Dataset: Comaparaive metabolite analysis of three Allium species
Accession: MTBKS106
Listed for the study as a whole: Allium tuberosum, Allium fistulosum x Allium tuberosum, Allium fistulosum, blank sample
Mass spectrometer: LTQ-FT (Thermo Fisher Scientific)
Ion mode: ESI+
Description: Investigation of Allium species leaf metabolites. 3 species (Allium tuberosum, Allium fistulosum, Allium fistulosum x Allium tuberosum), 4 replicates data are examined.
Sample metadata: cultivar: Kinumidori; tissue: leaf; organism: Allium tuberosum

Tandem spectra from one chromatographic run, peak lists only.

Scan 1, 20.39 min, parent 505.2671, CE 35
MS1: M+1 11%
175.1580	14
193.0437	6
211.1521	14
282.9497	8
294.9231	5
307.1307	7
313.0380	11
325.0999	14
327.0881	6
334.2343	5
339.0166	12
343.0930	30
343.7012	10
362.3516	6
373.2364	15
381.3744	5
399.0394	6
400.9699	6
412.5059	7
413.2961	9
419.0511	10
444.3551	9
445.2253	10
457.7267	5
458.9221	12
461.0538	36
464.3073	6
469.2494	6
473.1898	34
475.0709	8
477.5677	12
487.1379	100
488.4066	11
489.1992	6
490.0352	8
495.7218	19

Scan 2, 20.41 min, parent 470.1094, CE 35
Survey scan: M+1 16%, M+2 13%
179.0360	2
219.1231	19
250.9819	4
340.8079	14
348.0782	100
380.0596	25
451.9967	8

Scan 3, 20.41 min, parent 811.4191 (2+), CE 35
308.2171	2
555.2780	2
665.7930	6
666.5093	8
680.1063	47
681.0036	9
722.6789	14
723.5836	2
727.4086	3
728.0341	4
736.5901	100
737.5203	19
787.7903	10
788.4453	8
789.0721	5
793.2000	6
794.0670	4
801.8235	6
994.4219	5
1065.5129	6
1066.5376	5
1164.6165	16
1165.5576	10
1166.6045	3
1221.5602	6
1222.5378	3

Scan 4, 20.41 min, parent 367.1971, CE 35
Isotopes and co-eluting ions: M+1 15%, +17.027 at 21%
174.8696	11
187.1985	7
205.1593	25
217.1156	6
221.1984	40
221.9551	9
225.2541	10
251.0839	11
261.2263	13
281.2319	6
287.0078	8
290.1046	6
293.0188	10
304.3536	22
309.2581	14
312.9092	10
317.2615	13
321.1793	47
322.9780	25
324.1386	17
324.8304	8
326.0651	19
328.1852	6
331.2035	34
335.1640	9
338.1776	9
338.9826	15
341.8222	13
343.9604	7
348.4205	20
349.1790	100
350.1159	17
351.0500	33
352.2038	46
353.1919	13
359.7074	19

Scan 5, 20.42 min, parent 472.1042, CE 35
202.1606	3
217.0707	4
219.1335	32
220.1077	9
221.1921	17
251.0143	6
252.1400	3
253.1399	8
309.1725	3
341.0180	4
342.3153	17
342.9440	25
348.1297	100
349.2482	22
350.0955	73
380.1240	27
381.1921	15
382.1402	58
397.0283	3
413.9171	6
426.1194	3
430.9473	2
454.0009	17
462.2724	3

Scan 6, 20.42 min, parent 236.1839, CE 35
86.0881	100
87.1158	53
151.0520	2
166.1119	30

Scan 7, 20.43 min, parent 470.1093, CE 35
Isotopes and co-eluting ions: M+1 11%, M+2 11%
219.0907	22
250.9966	6
340.8516	18
348.1060	100
380.0653	35
452.0056	5

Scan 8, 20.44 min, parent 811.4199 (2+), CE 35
308.2364	3
456.2834	2
666.0820	9
679.7930	25
680.4313	25
681.0435	8
722.3931	8
723.2236	8
727.6591	4
736.6255	100
737.5606	17
788.1091	19
788.9667	4
793.2192	7
794.1921	4
801.7632	5
994.5048	5
1065.4631	7
1066.6143	4
1164.5698	15
1165.5538	10
1166.5535	3
1221.5701	6
1222.5269	4

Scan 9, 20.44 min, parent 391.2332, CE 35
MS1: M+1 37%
149.1025	15
167.0194	3
211.1434	7
229.0860	100
279.0419	4
345.0260	5
373.1471	15

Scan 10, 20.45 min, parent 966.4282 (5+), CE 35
372.9695	29
435.2629	25
647.3320	45
744.4224	93
745.4304	35
925.3864	22
927.9656	27
931.6479	42
936.9995	24
946.8915	24
950.3256	67
952.2548	41
1008.1257	29
1010.1917	22
1017.4207	25
1103.0432	21
1117.7626	22
1118.6138	21
1153.6217	32
1157.7998	79
1159.1062	23
1161.1149	23
1164.2350	38
1166.2910	21
1167.9674	29
1170.5771	29
1175.0428	86
1179.5244	78
1181.4460	42
1185.9702	37
1306.8710	24
1350.3529	31
1355.4359	32
1356.4323	41
1361.8998	24
1362.6115	100

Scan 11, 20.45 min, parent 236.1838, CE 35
86.0786	100
87.0783	59
151.1740	2
166.1732	26

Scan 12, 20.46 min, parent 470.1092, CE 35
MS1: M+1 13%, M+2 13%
217.1719	2
219.2176	19
251.1556	5
340.9696	15
348.1231	100
380.1139	29
452.1402	3
